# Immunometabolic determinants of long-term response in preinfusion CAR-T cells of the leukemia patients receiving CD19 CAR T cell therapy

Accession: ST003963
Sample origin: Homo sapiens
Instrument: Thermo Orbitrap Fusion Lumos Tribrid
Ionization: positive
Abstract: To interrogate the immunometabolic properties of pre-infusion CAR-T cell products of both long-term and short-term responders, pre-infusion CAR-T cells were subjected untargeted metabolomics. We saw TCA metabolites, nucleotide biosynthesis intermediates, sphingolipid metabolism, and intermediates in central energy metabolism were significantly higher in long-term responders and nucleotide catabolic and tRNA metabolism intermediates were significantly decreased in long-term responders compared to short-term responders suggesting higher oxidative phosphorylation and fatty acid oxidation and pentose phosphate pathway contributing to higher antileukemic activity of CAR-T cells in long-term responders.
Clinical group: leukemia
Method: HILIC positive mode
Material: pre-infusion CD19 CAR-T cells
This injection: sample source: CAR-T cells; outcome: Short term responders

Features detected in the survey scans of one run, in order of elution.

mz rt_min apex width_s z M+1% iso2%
184.1082 2.54 1.4e5 34 - - -
105.0698 2.54 1.2e5 28 - - -
135.0796 2.54 2.4e5 8 - - -
168.1019 2.55 1.2e5 104 - - -
194.9973 2.56 5.1e5 179 - - -
97.0647 2.56 2.7e5 5 - - -
186.2311 2.56 1.1e5 3 - - -
196.1261 2.56 1.1e5 73 - - -
123.0802 2.57 1.0e6 8 - - -
274.2741 2.57 6.5e5 21 - - -
109.0647 2.57 1.5e5 32 - - -
169.1699 2.57 9.8e4 4 - - -
122.0713 2.58 1.2e6 3 - - -
76.0393 2.58 4.4e5 2 - - -
86.0838 2.58 3.9e5 4 - - -
87.0553 2.58 3.7e5 94 - - -
107.0603 2.58 2.6e5 4 - - -
167.0815 2.58 1.4e5 56 - - -
482.3241 2.58 9.9e4 6 - - -
151.0976 2.59 4.6e5 3 - - -
231.1352 2.60 1.1e5 9 - - -
115.0865 2.61 1.1e6 25 - - -
118.0862 2.61 5.7e5 49 - - -
309.3265 2.61 2.3e5 12 - - -
275.2774 2.61 1.4e5 22 - - -
523.3585 2.61 1.2e5 9 - - -
223.9265 2.61 1.0e5 40 - - -
97.0647 2.63 3.2e5 4 - - -
180.1383 2.63 1.1e5 106 - - -
207.1590 2.63 9.6e4 13 - - -
113.1072 2.64 8.3e5 3 - - -
88.0756 2.64 8.2e5 9 - - -
124.0523 2.64 5.8e5 6 - - -
263.0946 2.64 1.5e5 54 - - -
211.9972 2.64 1.3e5 14 - - -
136.0756 2.64 1.2e5 35 - - -
358.2277 2.66 1.0e6 18 1 26 -
114.0912 2.66 7.9e5 4 - - -
151.9752 2.66 1.4e5 57 - - -
186.2118 2.66 1.1e5 12 - - -
164.1069 2.66 1.1e5 134 - - -
138.0913 2.67 7.8e5 14 - - -
97.0647 2.67 2.6e5 3 - - -
281.2952 2.67 1.6e5 15 - - -
165.0771 2.68 2.5e5 23 - - -
229.1196 2.68 1.8e5 6 - - -
123.0800 2.69 8.6e5 11 - - -
80.0494 2.69 5.8e5 60 - - -
161.0821 2.69 5.1e5 4 - - -
138.1025 2.69 4.7e5 3 - - -
179.0928 2.69 4.6e5 5 - - -
148.0870 2.69 3.3e5 5 - - -
96.0555 2.69 3.3e5 3 - - -
167.0927 2.69 2.8e5 3 - - -
200.0929 2.69 2.1e5 8 - - -
189.1135 2.69 1.7e5 7 - - -
220.1194 2.69 1.5e5 7 - - -
217.1195 2.69 1.4e5 5 - - -
228.1237 2.69 1.4e5 8 - - -
139.0865 2.69 1.3e5 6 - - -
214.1083 2.69 1.2e5 6 - - -
162.1025 2.69 1.0e5 8 - - -
121.0760 2.69 1.0e5 24 - - -
114.0913 2.70 9.8e5 5 - - -
227.1279 2.70 1.3e5 20 - - -
169.1223 2.70 1.0e5 6 - - -
170.1175 2.71 6.1e5 112 1 13 -
132.1018 2.71 6.0e5 46 - - -
97.0647 2.71 3.3e5 3 - - -
154.1226 2.71 2.1e5 12 - - -
172.1080 2.71 2.1e5 35 - - -
111.0804 2.71 1.9e5 13 - - -
202.2270 2.71 1.5e5 6 - - -
318.1912 2.71 1.5e5 10 - - -
177.1275 2.71 1.1e5 11 - - -
612.1821 2.71 1.1e5 53 - - -
202.0888 2.71 1.0e5 28 - - -
247.0939 2.72 8.1e5 30 1 15 -
141.0785 2.72 1.6e5 31 - - -
82.0651 2.72 1.5e5 6 - - -
228.1595 2.72 1.1e5 28 - - -
302.1962 2.72 1.0e5 4 - - -
257.1273 2.73 1.6e5 22 - - -
97.0647 2.76 2.9e5 3 - - -
186.2316 2.76 1.1e5 4 - - -
114.0912 2.78 9.0e5 6 1 7 -
88.0756 2.78 8.9e5 7 - - -
121.1012 2.78 2.0e5 186 - - -
123.0803 2.79 6.4e5 13 - - -
178.1227 2.79 2.1e5 91 - - -
121.0634 2.82 1.6e5 5 - - -
110.0712 2.83 1.2e6 4 - - -
163.0978 2.83 1.0e6 9 1 9 -
140.0818 2.83 9.1e5 5 - - -
136.0869 2.83 4.5e5 9 - - -
76.0392 2.83 3.4e5 12 - - -
100.0630 2.83 3.3e5 3 - - -
137.0821 2.83 2.9e5 13 - - -
175.0978 2.83 2.2e5 14 - - -
148.0869 2.83 1.9e5 8 - - -
134.0712 2.83 1.7e5 6 - - -
152.0818 2.83 1.5e5 26 - - -
108.0555 2.83 1.4e5 11 - - -
183.0879 2.83 1.0e5 7 - - -
128.1433 2.83 1.0e5 4 - - -
147.0553 2.85 1.3e5 84 - - -
577.5187 2.85 9.8e4 24 - - -
97.0647 2.87 2.7e5 6 - - -
88.0756 2.88 9.7e5 5 - - -
186.2119 2.88 1.2e5 12 - - -
196.9949 2.88 9.8e4 119 - - -
101.0345 2.90 3.9e5 11 - - -
202.2053 2.90 1.3e5 10 - - -
119.0815 2.91 2.5e5 14 - - -
186.2313 2.91 1.2e5 6 - - -
125.0840 2.94 1.2e5 5 - - -
122.1014 2.95 1.3e5 10 - - -
308.1858 2.95 1.1e5 52 - - -
189.1135 2.96 1.3e5 14 - - -
88.0756 2.97 1.0e6 6 - - -
344.2119 2.97 3.8e5 20 - - -
178.2835 2.97 2.3e5 5 - - -
202.2274 2.97 1.6e5 5 - - -
177.1134 2.98 1.4e5 27 - - -
214.1083 2.98 1.2e5 10 - - -
114.0913 3.01 9.0e5 14 - - -
97.0647 3.01 2.8e5 12 - - -
139.0501 3.01 1.3e5 63 - - -
234.1489 3.01 9.6e4 53 - - -
113.1072 3.02 8.4e5 6 - - -
138.0912 3.02 7.8e5 13 - - -
137.0959 3.02 1.7e5 49 - - -
139.0751 3.02 1.4e5 28 - - -
151.1230 3.02 1.1e5 45 - - -
207.1492 3.02 1.0e5 17 - - -
124.0523 3.03 5.6e5 27 - - -
115.1229 3.03 2.2e5 82 - - -
193.0063 3.03 1.1e5 51 - - -
139.1229 3.05 5.4e5 113 - - -
110.0712 3.07 1.0e6 9 - - -
113.1072 3.08 7.9e5 5 - - -
88.0756 3.09 1.0e6 11 - - -
137.1072 3.09 2.6e5 51 - - -
76.0392 3.11 3.3e5 4 - - -
96.0681 3.11 2.9e5 4 - - -
125.0824 3.11 1.8e5 6 - - -
218.0924 3.11 1.2e5 44 - - -
163.0977 3.12 1.0e6 4 - - -
140.0818 3.12 9.3e5 4 - - -
123.0802 3.12 7.3e5 15 - - -
101.0345 3.12 2.8e5 4 - - -
179.0927 3.12 2.7e5 6 - - -
86.0838 3.12 2.3e5 3 - - -
165.0770 3.12 1.7e5 8 - - -
108.0555 3.12 1.2e5 7 - - -
181.1086 3.12 1.1e5 5 - - -
135.0799 3.12 1.1e5 17 - - -
87.0440 3.12 1.0e5 43 - - -
97.0647 3.12 2.6e5 4 - - -
121.0841 3.12 1.1e5 34 - - -
377.2285 3.12 9.8e4 63 - - -
137.0821 3.14 2.4e5 3 - - -
148.0870 3.14 2.0e5 10 - - -
175.0978 3.14 1.6e5 11 - - -
176.0930 3.14 1.4e5 20 - - -
189.1135 3.14 1.3e5 10 - - -
183.0878 3.14 1.2e5 4 - - -
188.0929 3.14 1.1e5 11 - - -
178.2826 3.15 1.2e5 4 - - -
114.0912 3.18 7.2e5 5 - - -
520.3384 3.18 1.1e5 16 - - -
113.1072 3.19 6.8e5 5 - - -
138.0912 3.19 6.7e5 58 - - -
97.0647 3.19 2.9e5 7 - - -
244.2636 3.19 1.5e5 26 - - -
153.1022 3.19 1.3e5 6 - - -
228.1237 3.19 1.1e5 5 - - -
162.1025 3.19 1.0e5 3 - - -
368.3159 3.19 9.8e4 13 - - -
88.0756 3.20 9.7e5 3 - - -
120.0808 3.20 8.7e5 59 - - -
88.0505 3.20 3.9e5 31 - - -
102.1277 3.20 3.9e5 100 - - -
146.1540 3.20 2.2e5 40 - - -
274.1650 3.21 1.1e5 76 - - -
277.0598 3.22 1.2e5 37 - - -
114.0912 3.22 7.6e5 9 1 10 -
116.0705 3.22 2.2e5 39 - - -
156.1131 3.23 5.8e5 79 - - -
123.0803 3.24 6.5e5 10 - - -
116.0899 3.25 1.1e5 58 - - -
113.1072 3.28 7.5e5 10 - - -
124.0523 3.28 6.2e5 21 - - -
137.0819 3.28 1.3e5 3 - - -
101.0709 3.30 1.1e6 12 - - -
163.0977 3.30 1.0e6 4 - - -
122.0713 3.30 7.0e5 4 - - -
179.0928 3.30 3.6e5 6 - - -
161.0821 3.30 3.4e5 6 - - -
136.0868 3.30 3.2e5 11 - - -
96.0681 3.30 2.2e5 10 - - -
167.0927 3.30 2.0e5 3 - - -
121.0634 3.30 1.7e5 9 - - -
125.0820 3.30 1.4e5 8 - - -
175.0977 3.30 1.3e5 9 - - -
148.0870 3.30 1.2e5 11 - - -
108.0556 3.30 1.2e5 9 - - -
177.1134 3.30 1.1e5 8 - - -
123.0802 3.32 5.8e5 2 - - -
84.0556 3.35 1.4e5 11 - - -
123.0800 3.36 5.1e5 5 - - -
120.0556 3.37 1.1e5 10 - - -
145.0972 3.40 5.0e5 4 - - -
86.0838 3.40 3.6e5 4 - - -
82.0480 3.40 1.6e5 10 - - -
125.0835 3.40 1.4e5 9 - - -
82.0525 3.40 1.0e5 9 - - -
101.0345 3.41 2.3e5 3 - - -
76.0392 3.42 2.8e5 3 - - -
96.0555 3.42 2.2e5 10 - - -
138.1025 3.42 2.1e5 11 - - -
190.1087 3.42 1.7e5 11 - - -
165.0770 3.42 1.4e5 9 - - -
134.0712 3.42 1.3e5 26 - - -
106.0651 3.42 1.1e5 54 - - -
184.1081 3.42 9.7e4 10 - - -
110.0712 3.42 9.7e5 7 - - -
140.0818 3.42 7.9e5 5 - - -
119.0815 3.42 2.7e5 4 - - -
178.1088 3.42 9.9e4 6 - - -
128.0818 3.42 9.7e4 6 - - -
113.1072 3.44 5.7e5 6 - - -
111.0803 3.44 1.5e5 67 - - -
123.0803 3.45 6.0e5 5 - - -
97.0647 3.47 2.6e5 10 - - -
110.0712 3.49 7.6e5 3 - - -
119.0814 3.49 3.1e5 4 - - -
158.0923 3.49 1.8e5 4 - - -
98.0717 3.50 8.7e5 4 - - -
163.0977 3.50 5.7e5 4 - - -
136.0868 3.50 1.6e5 5 - - -
153.1134 3.50 1.3e5 4 - - -
178.2850 3.52 3.2e5 3 - - -
90.0549 3.52 1.4e5 63 - - -
124.0523 3.53 5.4e5 14 - - -
113.1072 3.54 5.5e5 8 - - -
414.9897 3.58 1.0e5 98 - - -
83.0603 3.59 9.6e5 3 - - -
202.2273 3.59 9.9e4 13 - - -
153.1386 3.60 9.7e4 44 - - -
110.0712 3.61 6.0e5 2 - - -
122.0713 3.61 4.3e5 3 - - -
126.1025 3.61 2.9e5 4 - - -
119.0815 3.61 1.5e5 5 - - -
101.0709 3.63 1.0e6 5 - - -
123.0804 3.64 6.1e5 62 - - -
97.0647 3.64 2.7e5 17 - - -
83.0603 3.67 8.6e5 3 - - -
678.5066 3.68 2.1e5 36 - - -
396.9790 3.68 1.5e5 82 - - -
254.0242 3.68 9.7e4 31 - - -
232.9982 3.69 2.0e5 56 - - -
194.0053 3.69 1.1e5 110 - - -
83.0603 3.72 9.0e5 5 - - -
139.9878 3.72 7.2e5 15 - - -
300.2899 3.74 2.8e5 20 - - -
125.1073 3.74 1.2e6 50 - - -
101.0709 3.74 8.1e5 5 - - -
162.0087 3.74 9.8e4 16 - - -
113.1072 3.76 5.7e5 8 - - -
282.2792 3.76 3.9e5 20 - - -
149.0960 3.76 9.7e4 46 - - -
721.5064 3.77 1.7e5 48 - - -
81.0446 3.78 9.1e5 2 - - -
704.5779 3.78 4.2e5 39 - - -
140.0817 3.78 2.8e5 3 - - -
612.1827 3.78 1.3e5 29 - - -
675.5436 3.79 2.2e5 39 1 51 -
701.5589 3.79 1.6e5 28 1 49 -
209.0129 3.80 5.1e5 176 - - -
286.0728 3.82 3.1e5 52 - - -
85.0759 3.83 8.3e5 2 - - -
83.0603 3.83 8.1e5 4 - - -
705.5825 3.85 1.2e5 41 - - -
113.1072 3.86 5.8e5 2 - - -
179.0353 3.87 1.3e5 20 - - -
83.0603 3.88 7.8e5 6 - - -
101.0596 3.89 1.0e5 43 - - -
139.9878 3.91 7.3e5 6 - - -
178.2853 3.91 3.5e5 3 - - -
250.9879 3.92 1.6e5 52 - - -
214.9875 3.93 6.1e5 59 - - -
123.0552 3.93 5.3e5 51 - - -
98.0712 3.94 2.6e5 2 - - -
155.9742 3.94 1.3e5 64 - - -
794.6049 3.95 2.1e5 17 - - -
178.2820 3.95 1.1e5 9 - - -
160.1331 3.96 2.2e5 17 - - -
766.5744 3.96 2.2e5 12 1 46 -
101.0709 3.99 7.2e5 5 - - -
796.6205 3.99 1.3e5 13 1 59 -
795.6090 3.99 1.1e5 18 - - -
124.0869 4.00 6.0e5 3 - - -
792.5896 4.00 1.9e5 15 1 48 -
373.9630 4.01 1.3e5 62 - - -
197.0007 4.02 1.0e5 66 - - -
202.2054 4.03 9.8e4 11 - - -
83.0603 4.04 7.7e5 7 - - -
115.0865 4.04 6.9e5 5 - - -
206.9918 4.04 2.9e5 47 - - -
74.0964 4.05 1.1e6 12 - - -
205.0036 4.05 1.6e5 56 - - -
116.1433 4.05 1.2e5 15 - - -
122.0811 4.08 2.2e5 71 - - -
83.0603 4.10 8.0e5 5 - - -
101.0709 4.10 7.7e5 33 - - -
122.0712 4.10 2.1e5 2 - - -
110.0712 4.10 2.1e5 3 - - -
204.9948 4.11 4.8e5 49 - - -
768.5897 4.11 3.9e5 13 1 49 -
165.9653 4.11 3.5e5 46 - - -
796.5835 4.11 1.5e5 10 - - -
423.2713 4.11 1.2e5 21 - - -
202.2274 4.11 1.1e5 6 - - -
742.5748 4.11 1.1e5 14 - - -
202.0003 4.13 1.0e5 17 - - -
167.9641 4.14 2.4e5 46 - - -
113.1072 4.15 6.5e5 11 - - -
163.9683 4.16 6.3e5 48 - - -
537.8791 4.16 1.0e5 43 - - -
780.5532 4.17 4.8e5 13 - - -
178.2866 4.17 2.3e5 3 - - -
158.9724 4.17 2.2e5 66 - - -
770.6045 4.17 1.8e5 14 1 52 -
772.6209 4.17 1.2e5 17 - - -
115.0865 4.19 5.8e5 6 - - -
228.0198 4.20 1.2e6 69 - - -
87.3996 4.20 1.5e5 9 - - -
410.3743 4.20 1.3e5 85 - - -
778.5375 4.20 1.2e5 8 - - -
162.9688 4.20 1.1e5 47 - - -
83.0603 4.21 7.6e5 3 - - -
199.9991 4.21 3.8e5 75 - - -
781.5569 4.21 2.7e5 12 - - -
97.0647 4.21 2.4e5 29 - - -
138.0427 4.21 1.5e5 18 - - -
798.5994 4.21 1.3e5 12 - - -
139.9878 4.23 7.6e5 11 - - -
716.5585 4.23 1.3e5 11 1 54 -
438.3791 4.23 9.9e4 62 - - -
138.0490 4.24 5.7e5 15 - - -
170.1651 4.24 1.3e5 19 - - -
87.1757 4.24 1.0e5 8 - - -
178.2866 4.25 2.1e5 4 - - -
110.0712 4.26 1.4e5 7 - - -
202.0004 4.26 1.3e5 3 - - -
770.5680 4.27 1.5e5 11 - - -
772.5844 4.28 5.1e5 12 1 49 -
746.6060 4.28 4.5e5 13 1 49 -
744.5903 4.28 4.0e5 13 1 53 -
184.0734 4.28 3.6e5 16 - - -
774.5990 4.28 3.1e5 12 1 45 -
754.5373 4.28 2.9e5 14 1 49 -
84.5090 4.28 2.7e5 7 - - -
84.2851 4.28 1.8e5 8 - - -
84.5107 4.28 1.5e5 9 - - -
84.6205 4.28 1.3e5 10 - - -
100.0756 4.29 6.5e5 19 - - -
352.1421 4.29 1.0e5 64 - - -
229.0200 4.31 1.3e5 36 - - -
139.9877 4.32 7.3e5 5 - - -
756.5534 4.33 1.0e6 11 1 49 -
746.5691 4.33 9.1e5 10 1 51 13
83.0603 4.33 7.2e5 3 - - -
85.0760 4.33 7.0e5 2 - - -
98.0712 4.33 6.5e5 2 - - -
178.2846 4.33 5.9e5 2 - - -
763.5942 4.33 3.4e5 11 - - -
186.9931 4.33 2.7e5 72 - - -
97.0647 4.33 2.3e5 18 - - -
748.5275 4.33 2.3e5 9 1 53 -
718.5746 4.34 6.8e5 10 1 40 11
724.5275 4.34 4.0e5 8 1 52 -
139.0752 4.34 1.3e5 66 - - -
81.3960 4.34 1.2e5 8 - - -
435.2705 4.34 1.1e5 20 - - -
377.2285 4.34 1.0e5 47 - - -
139.9878 4.35 7.5e5 6 - - -
750.5426 4.35 2.8e5 11 1 48 -
208.9906 4.35 2.0e5 44 - - -
752.5572 4.35 1.1e5 10 - - -
690.5429 4.36 2.2e5 7 - - -
81.3944 4.36 2.2e5 7 - - -
790.6109 4.36 2.0e5 14 - - -
721.5070 4.36 1.6e5 22 - - -
202.0004 4.36 1.3e5 8 - - -
730.5381 4.37 1.2e6 9 1 49 -
85.0760 4.38 5.3e5 3 - - -
718.5376 4.39 3.1e5 9 1 56 -
692.5585 4.39 2.9e5 8 - - -
